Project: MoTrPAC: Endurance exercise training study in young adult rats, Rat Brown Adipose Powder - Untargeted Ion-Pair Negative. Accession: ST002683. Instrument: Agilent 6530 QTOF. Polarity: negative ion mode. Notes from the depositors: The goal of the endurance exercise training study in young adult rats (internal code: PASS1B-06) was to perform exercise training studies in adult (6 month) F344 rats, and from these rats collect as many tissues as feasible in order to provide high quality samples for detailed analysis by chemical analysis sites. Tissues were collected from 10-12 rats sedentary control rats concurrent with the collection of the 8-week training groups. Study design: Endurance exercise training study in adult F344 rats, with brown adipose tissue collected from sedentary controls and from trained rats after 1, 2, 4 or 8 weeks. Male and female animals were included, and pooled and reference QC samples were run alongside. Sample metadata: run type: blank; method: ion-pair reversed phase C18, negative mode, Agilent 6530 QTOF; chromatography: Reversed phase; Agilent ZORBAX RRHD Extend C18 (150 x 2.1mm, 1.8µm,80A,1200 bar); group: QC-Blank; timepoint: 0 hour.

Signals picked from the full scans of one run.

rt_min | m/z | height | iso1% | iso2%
6.68 | 92.929 | 1.3e3 | - | -
6.68 | 475.967 | 1.3e3 | - | -
6.68 | 687.029 | 1.3e3 | - | -
6.68 | 470.897 | 1.2e3 | - | -
6.68 | 322.966 | 1.2e3 | - | -
6.69 | 458.962 | 2.8e3 | - | -
6.69 | 465.034 | 2.5e3 | - | -
6.69 | 576.937 | 2.5e3 | - | -
6.69 | 427.038 | 2.3e3 | - | -
6.69 | 420.982 | 2.3e3 | - | -
6.69 | 359.013 | 2.1e3 | - | -
6.69 | 606.970 | 2.1e3 | - | -
6.69 | 594.923 | 2.0e3 | - | -
6.69 | 733.067 | 1.9e3 | - | -
6.69 | 686.971 | 1.9e3 | - | -
6.69 | 572.988 | 1.7e3 | - | -
6.69 | 648.970 | 1.5e3 | - | -
6.69 | 478.986 | 1.3e3 | - | -
6.71 | 442.969 | 3.6e3 | - | -
6.71 | 566.973 | 3.0e3 | - | -
6.71 | 424.999 | 2.2e3 | - | -
6.71 | 660.915 | 2.0e3 | - | -
6.71 | 620.918 | 1.9e3 | - | -
6.71 | 656.962 | 1.8e3 | - | -
6.71 | 349.048 | 1.7e3 | - | -
6.71 | 194.960 | 1.7e3 | - | -
6.71 | 417.982 | 1.6e3 | - | -
6.71 | 644.957 | 1.6e3 | - | -
6.71 | 619.919 | 1.3e3 | - | -
6.71 | 471.007 | 1.2e3 | - | -
6.73 | 347.300 | 2.1e3 | - | -
6.73 | 456.936 | 2.0e3 | - | -
6.73 | 384.148 | 2.0e3 | - | -
6.73 | 646.962 | 2.0e3 | - | -
6.73 | 578.917 | 1.8e3 | - | -
6.73 | 133.923 | 1.7e3 | - | -
6.73 | 740.931 | 1.6e3 | - | -
6.73 | 103.041 | 1.6e3 | - | -
6.73 | 650.943 | 1.5e3 | - | -
6.73 | 491.158 | 1.4e3 | - | -
6.73 | 550.898 | 1.4e3 | - | -
6.73 | 652.914 | 1.2e3 | - | -
6.73 | 254.965 | 1.2e3 | - | -
6.74 | 296.900 | 3.1e3 | - | -
6.74 | 500.958 | 2.9e3 | - | -
6.74 | 352.948 | 2.7e3 | - | -
6.74 | 698.934 | 2.3e3 | - | -
6.74 | 300.983 | 2.3e3 | - | -
6.74 | 542.935 | 2.2e3 | - | -
6.74 | 402.973 | 2.1e3 | - | -
6.74 | 532.915 | 1.9e3 | - | -
6.74 | 441.976 | 1.8e3 | - | -
6.74 | 612.902 | 1.7e3 | - | -
6.74 | 742.909 | 1.5e3 | - | -
6.74 | 608.968 | 1.5e3 | - | -
6.74 | 632.881 | 1.4e3 | - | -
6.74 | 570.906 | 1.4e3 | - | -
6.74 | 293.176 | 1.3e3 | - | -
6.74 | 288.934 | 1.3e3 | - | -
6.74 | 212.924 | 1.3e3 | - | -
6.74 | 629.996 | 1.3e3 | - | -
6.74 | 160.890 | 1.2e3 | - | -
6.76 | 534.922 | 3.7e3 | - | -
6.76 | 210.928 | 2.0e3 | - | -
6.76 | 626.928 | 1.6e3 | - | -
6.76 | 982.014 | 1.6e3 | - | -
6.76 | 368.920 | 1.6e3 | - | -
6.76 | 354.943 | 1.5e3 | - | -
6.76 | 220.995 | 1.5e3 | - | -
6.76 | 728.968 | 1.4e3 | - | -
6.76 | 428.940 | 1.3e3 | - | -
6.77 | 484.973 | 3.4e3 | - | -
6.77 | 562.975 | 3.4e3 | - | -
6.77 | 510.939 | 2.6e3 | - | -
6.77 | 642.934 | 2.2e3 | - | -
6.77 | 127.002 | 1.5e3 | - | -
6.77 | 454.910 | 1.5e3 | - | -
6.77 | 302.917 | 1.3e3 | - | -
6.77 | 588.883 | 1.3e3 | - | -
6.79 | 374.929 | 2.9e3 | - | -
6.79 | 517.958 | 2.3e3 | - | -
6.79 | 634.913 | 2.3e3 | - | -
6.79 | 514.951 | 1.8e3 | - | -
6.79 | 478.879 | 1.7e3 | - | -
6.79 | 453.007 | 1.5e3 | - | -
6.79 | 804.949 | 1.3e3 | - | -
6.81 | 582.961 | 3.5e3 | - | -
6.81 | 576.933 | 3.3e3 | - | -
6.81 | 476.142 | 3.3e3 | 47 | -
6.81 | 664.965 | 3.2e3 | - | -
6.81 | 658.937 | 2.9e3 | - | -
6.81 | 560.934 | 2.8e3 | - | -
6.81 | 467.021 | 2.6e3 | - | -
6.81 | 646.952 | 2.1e3 | - | -
6.81 | 446.962 | 1.7e3 | - | -
6.81 | 742.915 | 1.7e3 | - | -
6.81 | 420.932 | 1.7e3 | - | -
6.81 | 488.909 | 1.7e3 | - | -
6.81 | 752.981 | 1.5e3 | - | -
6.82 | 593.021 | 2.8e3 | - | -
6.82 | 624.946 | 2.7e3 | - | -
6.82 | 466.973 | 2.6e3 | - | -
6.82 | 492.938 | 2.4e3 | - | -
6.82 | 376.924 | 2.3e3 | - | -
6.82 | 588.978 | 2.1e3 | - | -
6.82 | 384.923 | 2.1e3 | - | -
6.82 | 584.949 | 2.0e3 | - | -
6.82 | 706.949 | 1.9e3 | - | -
6.82 | 532.975 | 1.9e3 | - | -
6.82 | 424.997 | 1.8e3 | - | -
6.82 | 620.908 | 1.8e3 | - | -
6.82 | 376.962 | 1.7e3 | - | -
6.82 | 758.907 | 1.6e3 | - | -
6.82 | 514.121 | 1.3e3 | - | -
6.82 | 764.935 | 1.3e3 | - | -
6.82 | 617.920 | 1.2e3 | - | -
6.84 | 664.961 | 3.5e3 | - | -
6.84 | 618.919 | 3.0e3 | - | -
6.84 | 582.956 | 2.9e3 | - | -
6.84 | 704.976 | 2.6e3 | - | -
6.84 | 276.941 | 2.2e3 | - | -
6.84 | 450.923 | 1.9e3 | - | -
6.84 | 580.925 | 1.8e3 | - | -
6.84 | 410.936 | 1.7e3 | - | -
6.84 | 416.933 | 1.7e3 | - | -
6.84 | 284.992 | 1.7e3 | - | -
6.84 | 716.923 | 1.6e3 | - | -
6.84 | 373.011 | 1.6e3 | - | -
6.84 | 676.906 | 1.5e3 | - | -
6.84 | 316.949 | 1.4e3 | - | -
6.84 | 596.956 | 1.4e3 | - | -
6.84 | 798.936 | 1.3e3 | - | -
6.84 | 345.010 | 1.2e3 | - | -
6.86 | 616.935 | 3.3e3 | - | -
6.86 | 494.931 | 3.0e3 | - | -
6.86 | 536.915 | 2.7e3 | - | -
6.86 | 700.922 | 2.5e3 | - | -
6.86 | 782.925 | 1.9e3 | - | -
6.86 | 543.006 | 1.8e3 | - | -
6.86 | 610.904 | 1.8e3 | - | -
6.86 | 192.960 | 1.7e3 | - | -
6.86 | 670.982 | 1.6e3 | - | -
6.86 | 736.894 | 1.6e3 | - | -
6.86 | 544.924 | 1.3e3 | - | -
6.87 | 499.986 | 2.9e3 | - | -
6.87 | 512.928 | 1.7e3 | - | -
6.87 | 734.909 | 1.5e3 | - | -
6.89 | 686.975 | 2.0e3 | - | -
6.89 | 586.933 | 1.3e3 | - | -
6.89 | 584.926 | 1.2e3 | - | -
6.91 | 486.971 | 1.6e3 | - | -
6.91 | 301.005 | 1.5e3 | - | -
6.92 | 212.946 | 2.3e3 | - | -
6.92 | 543.943 | 1.8e3 | - | -
6.92 | 525.944 | 1.6e3 | - | -
6.92 | 550.954 | 1.4e3 | - | -
6.94 | 643.925 | 1.4e3 | - | -
6.94 | 620.919 | 1.4e3 | - | -
6.96 | 394.962 | 2.2e3 | - | -
6.96 | 559.945 | 1.2e3 | - | -
6.99 | 716.932 | 1.6e3 | - | -
6.99 | 419.955 | 1.5e3 | - | -
6.99 | 192.958 | 1.4e3 | - | -
7.01 | 519.943 | 1.8e3 | - | -
7.01 | 601.942 | 1.5e3 | - | -
7.01 | 349.049 | 1.2e3 | - | -
7.04 | 642.942 | 2.2e3 | - | -
7.04 | 401.961 | 2.0e3 | - | -
7.04 | 543.949 | 1.7e3 | - | -
7.04 | 410.936 | 1.6e3 | - | -
7.04 | 443.955 | 1.4e3 | - | -
7.04 | 631.025 | 1.2e3 | - | -
7.04 | 650.942 | 1.2e3 | - | -
7.06 | 507.037 | 1.5e3 | - | -
7.06 | 660.924 | 1.2e3 | - | -
7.07 | 317.982 | 1.5e3 | - | -
7.07 | 419.959 | 1.3e3 | - | -
7.09 | 476.962 | 2.9e3 | - | -
7.09 | 458.968 | 2.8e3 | - | -
7.09 | 127.002 | 1.7e3 | - | -
7.09 | 276.942 | 1.7e3 | - | -
7.09 | 686.963 | 1.5e3 | - | -
7.09 | 532.926 | 1.2e3 | - | -
7.11 | 564.979 | 2.3e3 | - | -
7.11 | 426.023 | 1.6e3 | - | -
7.11 | 506.998 | 1.6e3 | - | -
7.11 | 676.934 | 1.5e3 | - | -
7.12 | 707.952 | 1.5e3 | - | -
7.12 | 578.921 | 1.3e3 | - | -
7.12 | 375.994 | 1.3e3 | - | -
7.12 | 349.987 | 1.3e3 | - | -
7.14 | 558.954 | 3.5e3 | 40 | -
7.14 | 722.949 | 2.7e3 | - | -
7.14 | 588.007 | 2.6e3 | - | -
7.14 | 366.996 | 2.1e3 | - | -
7.14 | 526.960 | 2.0e3 | - | -
7.14 | 435.952 | 1.6e3 | - | -
7.14 | 514.958 | 1.5e3 | - | -
7.14 | 470.032 | 1.5e3 | - | -
7.14 | 364.962 | 1.3e3 | - | -
7.14 | 676.918 | 1.3e3 | - | -
7.14 | 232.870 | 1.3e3 | - | -
7.16 | 532.976 | 1.5e3 | - | -
7.16 | 441.970 | 1.5e3 | - | -
7.16 | 530.908 | 1.4e3 | - | -
7.16 | 219.006 | 1.2e3 | - | -
7.16 | 543.009 | 1.2e3 | - | -
7.17 | 574.954 | 2.6e3 | - | -
7.17 | 566.970 | 2.2e3 | - | -
7.17 | 370.934 | 2.0e3 | - | -
7.17 | 179.963 | 2.0e3 | - | -
7.17 | 716.924 | 1.9e3 | - | -
7.17 | 210.928 | 1.8e3 | - | -
7.17 | 552.915 | 1.8e3 | - | -
7.17 | 345.015 | 1.6e3 | - | -
7.17 | 660.911 | 1.3e3 | - | -
7.19 | 662.989 | 3.8e3 | - | -
7.19 | 625.949 | 1.8e3 | - | -
7.19 | 192.960 | 1.3e3 | - | -
7.19 | 550.951 | 1.3e3 | - | -
7.19 | 336.970 | 1.3e3 | - | -
7.19 | 407.014 | 1.2e3 | - | -
7.21 | 399.985 | 2.0e3 | - | -
7.21 | 634.925 | 1.9e3 | - | -
7.21 | 402.972 | 1.9e3 | - | -
7.21 | 627.015 | 1.7e3 | - | -
7.21 | 523.974 | 1.7e3 | - | -
7.21 | 602.946 | 1.6e3 | - | -
7.21 | 584.951 | 1.6e3 | - | -
7.21 | 426.988 | 1.4e3 | - | -
7.21 | 376.964 | 1.4e3 | - | -
7.21 | 316.950 | 1.4e3 | - | -
7.21 | 758.917 | 1.3e3 | - | -
7.21 | 478.883 | 1.3e3 | - | -
7.21 | 194.959 | 1.3e3 | - | -
7.21 | 736.890 | 1.2e3 | - | -
7.21 | 444.976 | 1.2e3 | - | -
7.21 | 427.017 | 1.2e3 | - | -
7.22 | 658.936 | 2.6e3 | - | -
7.22 | 536.911 | 2.1e3 | - | -
7.22 | 577.935 | 1.5e3 | - | -
7.22 | 161.891 | 1.3e3 | - | -
7.24 | 606.971 | 2.4e3 | - | -
7.24 | 492.947 | 1.9e3 | - | -
7.24 | 674.944 | 1.8e3 | - | -
7.24 | 508.981 | 1.7e3 | - | -
7.24 | 542.945 | 1.6e3 | - | -
7.24 | 614.978 | 1.6e3 | - | -
7.26 | 698.943 | 1.9e3 | - | -
7.26 | 608.960 | 1.6e3 | - | -
7.26 | 1052.948 | 1.5e3 | - | -
7.26 | 162.890 | 1.3e3 | - | -
7.26 | 612.895 | 1.2e3 | - | -
7.27 | 798.924 | 1.2e3 | - | -
7.27 | 752.982 | 1.2e3 | - | -
7.29 | 706.940 | 1.8e3 | - | -
7.29 | 401.972 | 1.7e3 | - | -
7.29 | 261.966 | 1.6e3 | - | -
7.29 | 237.972 | 1.6e3 | - | -
7.29 | 724.947 | 1.5e3 | - | -
7.29 | 828.967 | 1.5e3 | - | -
7.29 | 532.984 | 1.5e3 | - | -
7.29 | 538.924 | 1.3e3 | - | -
7.29 | 586.937 | 1.3e3 | - | -
7.29 | 728.965 | 1.3e3 | - | -
7.29 | 718.903 | 1.3e3 | - | -
7.29 | 628.919 | 1.3e3 | - | -
7.29 | 471.007 | 1.2e3 | - | -
7.29 | 276.961 | 1.2e3 | - | -
7.29 | 421.004 | 1.2e3 | - | -
7.31 | 452.935 | 2.0e3 | - | -
7.31 | 142.021 | 1.9e3 | - | -
7.31 | 541.973 | 1.7e3 | - | -
7.31 | 468.961 | 1.6e3 | - | -
7.31 | 625.941 | 1.5e3 | - | -
7.31 | 457.997 | 1.5e3 | - | -
7.31 | 526.957 | 1.3e3 | - | -
7.31 | 681.964 | 1.2e3 | - | -
7.31 | 683.940 | 1.2e3 | - | -
7.32 | 483.960 | 3.3e3 | - | -
7.32 | 549.963 | 2.0e3 | - | -
7.32 | 265.009 | 1.7e3 | - | -
7.32 | 631.966 | 1.7e3 | - | -
7.32 | 585.934 | 1.4e3 | - | -
7.32 | 701.923 | 1.3e3 | - | -
7.32 | 238.968 | 1.2e3 | - | -
7.34 | 578.929 | 1.6e3 | - | -
7.34 | 686.963 | 1.6e3 | - | -
7.34 | 496.999 | 1.3e3 | - | -
7.36 | 467.021 | 2.3e3 | - | -
7.36 | 443.949 | 1.9e3 | - | -
7.36 | 559.943 | 1.5e3 | - | -
7.37 | 388.030 | 2.1e3 | - | -
7.37 | 467.964 | 1.7e3 | - | -
7.37 | 428.946 | 1.7e3 | - | -
7.37 | 220.996 | 1.5e3 | - | -
7.37 | 441.970 | 1.4e3 | - | -
7.37 | 504.937 | 1.3e3 | - | -
7.37 | 665.964 | 1.3e3 | - | -
7.37 | 385.962 | 1.3e3 | - | -
7.37 | 210.929 | 1.3e3 | - | -
7.39 | 419.955 | 2.4e3 | - | -
7.39 | 319.954 | 2.3e3 | - | -
7.39 | 270.943 | 1.8e3 | - | -
7.39 | 565.956 | 1.5e3 | - | -
7.39 | 740.930 | 1.5e3 | - | -
7.39 | 477.952 | 1.5e3 | - | -
7.39 | 561.930 | 1.3e3 | - | -
7.39 | 450.928 | 1.3e3 | - | -
7.39 | 675.020 | 1.3e3 | - | -
7.39 | 360.967 | 1.2e3 | - | -
7.39 | 528.968 | 1.2e3 | - | -
7.41 | 601.939 | 2.0e3 | - | -
7.41 | 492.944 | 1.7e3 | - | -
7.41 | 528.912 | 1.7e3 | - | -
7.41 | 566.973 | 1.7e3 | - | -
7.41 | 506.991 | 1.6e3 | - | -
7.41 | 521.928 | 1.5e3 | - | -
7.41 | 542.960 | 1.4e3 | - | -
7.41 | 629.995 | 1.4e3 | - | -
7.41 | 718.916 | 1.4e3 | - | -
7.41 | 559.953 | 1.3e3 | - | -
7.42 | 501.958 | 3.1e3 | - | -
7.42 | 583.961 | 2.4e3 | - | -
7.42 | 119.948 | 2.4e3 | - | -
7.42 | 592.945 | 2.3e3 | - | -
7.42 | 519.935 | 2.2e3 | - | -
7.42 | 543.944 | 1.8e3 | - | -
7.42 | 520.960 | 1.6e3 | - | -
7.42 | 577.929 | 1.4e3 | - | -
7.44 | 366.996 | 2.5e3 | - | -
7.44 | 508.988 | 1.5e3 | - | -
7.44 | 441.035 | 1.5e3 | - | -
7.44 | 459.969 | 1.5e3 | - | -
7.44 | 646.975 | 1.4e3 | - | -
7.44 | 532.974 | 1.4e3 | - | -
7.46 | 538.997 | 3.7e3 | - | -
7.46 | 558.960 | 2.6e3 | - | -
7.46 | 525.950 | 2.4e3 | - | -
7.46 | 551.030 | 2.0e3 | - | -
7.46 | 581.990 | 1.9e3 | - | -
7.46 | 621.000 | 1.9e3 | - | -
7.46 | 212.948 | 1.7e3 | - | -
7.46 | 376.924 | 1.7e3 | - | -
7.46 | 706.949 | 1.6e3 | - | -
7.46 | 302.918 | 1.4e3 | - | -
7.46 | 496.938 | 1.4e3 | - | -
7.46 | 322.969 | 1.4e3 | - | -
7.46 | 512.930 | 1.4e3 | - | -
7.46 | 418.960 | 1.3e3 | - | -
7.46 | 337.954 | 1.3e3 | - | -
7.46 | 563.990 | 1.3e3 | - | -
7.46 | 514.959 | 1.2e3 | - | -
7.46 | 579.913 | 1.2e3 | - | -
7.47 | 131.945 | 3.8e3 | - | -
7.47 | 638.971 | 2.7e3 | - | -
7.47 | 640.949 | 2.6e3 | - | -
7.47 | 458.959 | 2.3e3 | - | -
7.47 | 448.999 | 1.7e3 | - | -
7.47 | 410.989 | 1.6e3 | - | -
7.47 | 634.914 | 1.5e3 | - | -
7.49 | 589.978 | 2.7e3 | - | -
7.49 | 277.182 | 2.3e3 | - | -
7.49 | 402.978 | 1.9e3 | - | -
7.49 | 416.936 | 1.8e3 | - | -
7.49 | 431.989 | 1.7e3 | - | -
7.49 | 507.001 | 1.6e3 | - | -
7.49 | 507.034 | 1.5e3 | - | -
7.49 | 539.149 | 1.5e3 | - | -
7.51 | 669.005 | 3.1e3 | - | -
7.51 | 390.001 | 3.0e3 | - | -
7.51 | 128.951 | 2.0e3 | - | -
7.51 | 607.948 | 1.7e3 | - | -
7.51 | 438.964 | 1.7e3 | - | -
7.51 | 602.950 | 1.7e3 | - | -
7.51 | 627.018 | 1.4e3 | - | -
7.51 | 643.926 | 1.2e3 | - | -
7.52 | 382.989 | 3.3e3 | - | -
7.52 | 475.124 | 2.4e3 | - | -
7.52 | 564.971 | 2.1e3 | - | -
7.52 | 740.943 | 2.1e3 | - | -
7.52 | 401.963 | 2.0e3 | - | -
7.52 | 698.941 | 1.9e3 | - | -
7.52 | 421.202 | 1.8e3 | - | -
7.52 | 201.907 | 1.6e3 | - | -
7.52 | 356.967 | 1.6e3 | - | -
7.52 | 432.955 | 1.6e3 | - | -
7.52 | 642.944 | 1.6e3 | - | -
7.52 | 500.967 | 1.6e3 | - | -
7.52 | 384.921 | 1.6e3 | - | -
7.52 | 660.927 | 1.5e3 | - | -
7.52 | 263.014 | 1.4e3 | - | -
7.52 | 581.139 | 1.3e3 | - | -
7.52 | 538.917 | 1.2e3 | - | -
7.54 | 542.194 | 2.0e3 | - | -
7.54 | 670.976 | 1.5e3 | - | -
7.54 | 475.972 | 1.3e3 | - | -
7.54 | 526.965 | 1.2e3 | - | -
7.54 | 610.906 | 1.2e3 | - | -
7.56 | 554.148 | 2.5e3 | - | -
